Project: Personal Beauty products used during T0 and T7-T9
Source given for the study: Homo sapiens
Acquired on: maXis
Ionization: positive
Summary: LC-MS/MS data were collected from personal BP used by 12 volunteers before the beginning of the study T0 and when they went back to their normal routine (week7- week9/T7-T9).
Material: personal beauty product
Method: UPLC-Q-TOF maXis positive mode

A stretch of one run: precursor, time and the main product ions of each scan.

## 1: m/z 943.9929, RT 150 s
high (> 40 %): 943.991
mid (10–40 %): 212.039	453.129	479.223	579.886	607.396	607.538	639.107	751.188	789.997
low (≤ 10 %): 177.957	368.241	455.060	511.127	531.140	581.318	651.424	654.360	743.433	746.417	768.080	871.092	877.829	887.249	925.794	929.996	933.024	941.593

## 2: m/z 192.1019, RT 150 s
high (> 40 %): 192.105
mid (10–40 %): 107.073	139.986	150.095	167.971	168.977	175.154

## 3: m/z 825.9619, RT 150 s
high (> 40 %): 233.076	263.899	265.012	265.896	335.905	339.899	359.247	374.235	374.266	377.056	397.943	398.876	421.848	440.998	469.925	483.021	491.931	539.091	545.958	561.922	579.967	583.928	593.363	724.474	778.356	795.185	822.027	822.043

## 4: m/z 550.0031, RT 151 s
high (> 40 %): 226.961	526.995	527.490	539.004
mid (10–40 %): 247.937	287.034	298.126	302.871	348.214	352.165	361.077	362.897	427.091	439.242	454.213	454.361	493.061	501.216	527.308	528.500
low (≤ 10 %): 337.978	354.796	355.834	433.023

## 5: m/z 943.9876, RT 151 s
high (> 40 %): 943.984
mid (10–40 %): 384.999	398.133	444.839	451.518	455.306	509.183	585.077	598.055	617.195	621.336	659.327	684.223	712.454	722.011	763.272	777.524	793.980	829.296	877.906
low (≤ 10 %): 473.037	485.007	594.768	599.300	674.157	687.576	794.759	926.586

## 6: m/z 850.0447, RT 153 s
high (> 40 %): 807.997	850.038
mid (10–40 %): 230.923	236.955	257.950	271.930	299.937	341.951	409.152	411.944	442.828	444.885	449.947	524.977	564.984	635.148	655.958	675.991	685.721	689.798	693.756	737.034	751.634	805.629	808.125	808.993	810.000	847.913

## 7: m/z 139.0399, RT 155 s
high (> 40 %): 83.050	84.957	102.970	116.966	120.984	121.026	134.977	135.997

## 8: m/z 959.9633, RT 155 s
high (> 40 %): 264.129	413.042	682.420	959.961
mid (10–40 %): 107.966	185.078	286.869	321.860	350.886	423.998	468.233	508.864	579.948	588.993	602.126	627.246	667.247	674.972	685.446	728.252	811.230	861.356	862.073	957.489	957.986

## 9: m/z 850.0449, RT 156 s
high (> 40 %): 808.012	850.045
mid (10–40 %): 227.923	273.191	299.924	336.955	339.954	355.965	370.981	494.328	524.954	563.960	568.705	570.702	598.108	612.999	660.951	671.362	675.992	751.280	760.539	768.305	768.531	770.208	800.963	808.125	810.004	834.003

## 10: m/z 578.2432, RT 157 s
high (> 40 %): 481.262
mid (10–40 %): 148.073	177.115	304.184	332.217	338.859	482.266	483.269	499.487	509.165	548.497	561.216
low (≤ 10 %): 180.010	196.988	249.062	269.295	303.100	307.229	323.131	325.114	414.162	424.072	461.290	479.223	479.462	482.209	484.279	548.991

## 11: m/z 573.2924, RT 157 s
high (> 40 %): 133.086	177.112	476.305	477.311
mid (10–40 %): 213.141	222.002	251.087	259.091	267.165	277.095	282.165	325.131	356.127	370.063	425.277	458.072	459.280	460.285	470.503	472.973	477.779	478.322	481.275	497.241	498.510	532.066	539.983	540.532

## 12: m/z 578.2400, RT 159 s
high (> 40 %): 202.973	204.026	259.017	300.189	337.116	365.017	385.248	444.805	481.260	482.258	483.273
mid (10–40 %): 263.113	332.217	389.349	391.139	392.064	392.241	397.210	466.166	476.294	483.043	493.546	495.235	501.078	536.026	547.999	548.483	574.332

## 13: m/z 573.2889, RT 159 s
high (> 40 %): 177.115	210.038	257.143	275.149	337.159	414.263	418.275	460.296	476.298
mid (10–40 %): 184.176	197.011	233.072	250.879	261.130	292.993	337.112	369.057	373.117	407.084	441.303	450.812	459.285	477.310	479.245	495.243	516.901	529.487	531.493

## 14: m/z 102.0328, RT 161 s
high (> 40 %): 79.020	80.020	88.022	91.027	97.031

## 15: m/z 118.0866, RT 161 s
high (> 40 %): 118.086
mid (10–40 %): 117.055	117.087

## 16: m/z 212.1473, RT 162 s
high (> 40 %): 124.992	125.986	189.032	195.127	196.123
mid (10–40 %): 119.079	143.999

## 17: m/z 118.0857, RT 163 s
high (> 40 %): 118.085
mid (10–40 %): 99.532

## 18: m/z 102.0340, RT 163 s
high (> 40 %): 76.029	79.016	88.024	97.029	100.034

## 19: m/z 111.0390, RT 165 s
high (> 40 %): 87.003	88.024	99.007	100.031	108.018
mid (10–40 %): 96.054	97.058	99.867

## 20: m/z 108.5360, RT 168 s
high (> 40 %): 87.004	97.511	98.511

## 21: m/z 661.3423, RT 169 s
high (> 40 %): 564.355
mid (10–40 %): 133.085	134.082	142.896	177.112	196.946	262.893	294.161	321.207	351.061	359.243	370.254	415.251	419.161	442.117	524.736	543.262	547.315	564.450	565.361	569.321	569.359	584.231	617.906	619.924	623.463	644.299	644.334

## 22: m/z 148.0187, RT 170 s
high (> 40 %): 116.027	130.005	148.020
mid (10–40 %): 93.066	125.004	130.089	131.072

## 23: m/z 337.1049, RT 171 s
high (> 40 %): 262.932	278.165	319.052	337.102
mid (10–40 %): 148.989	180.966	219.053	245.022	300.086	301.168	314.146	318.189	319.180	319.357	331.210

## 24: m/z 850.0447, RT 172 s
high (> 40 %): 485.944	657.371	807.993	850.052
mid (10–40 %): 225.138	243.940	248.908	255.802	281.104	303.117	373.109	410.944	411.944	451.950	462.974	508.143	543.972	626.311	635.965	655.392	655.983	658.342	673.321	677.097	737.333	740.324	818.454	831.289

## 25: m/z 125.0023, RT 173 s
high (> 40 %): 125.006
mid (10–40 %): 89.966	106.991
low (≤ 10 %): 107.139

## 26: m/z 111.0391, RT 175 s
high (> 40 %): 87.004	88.023	94.064	96.009	97.029	99.013	100.008
mid (10–40 %): 100.997	105.026	109.034

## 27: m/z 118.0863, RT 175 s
high (> 40 %): 118.086
mid (10–40 %): 99.943

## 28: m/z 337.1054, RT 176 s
high (> 40 %): 337.105
mid (10–40 %): 200.855	203.033	206.864	232.811	245.072	249.071	261.046	261.249	289.200	291.127	292.122	293.139	293.173	314.148	315.154	318.236	319.286	320.285	335.053	335.227
low (≤ 10 %): 190.102	207.121	314.727	314.921	318.189

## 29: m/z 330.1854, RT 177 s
high (> 40 %): 149.060	228.200	307.175	312.274	330.181
mid (10–40 %): 105.034	156.007	157.084	176.975	177.064	181.081	210.185	226.168	237.108	253.176	269.070	273.118	275.034	279.170	279.210	282.195	289.170	290.880	303.186	307.211	312.084	312.187	313.209

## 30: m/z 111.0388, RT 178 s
high (> 40 %): 78.002	79.016	87.002	88.024	96.009	97.031	99.013
mid (10–40 %): 99.029
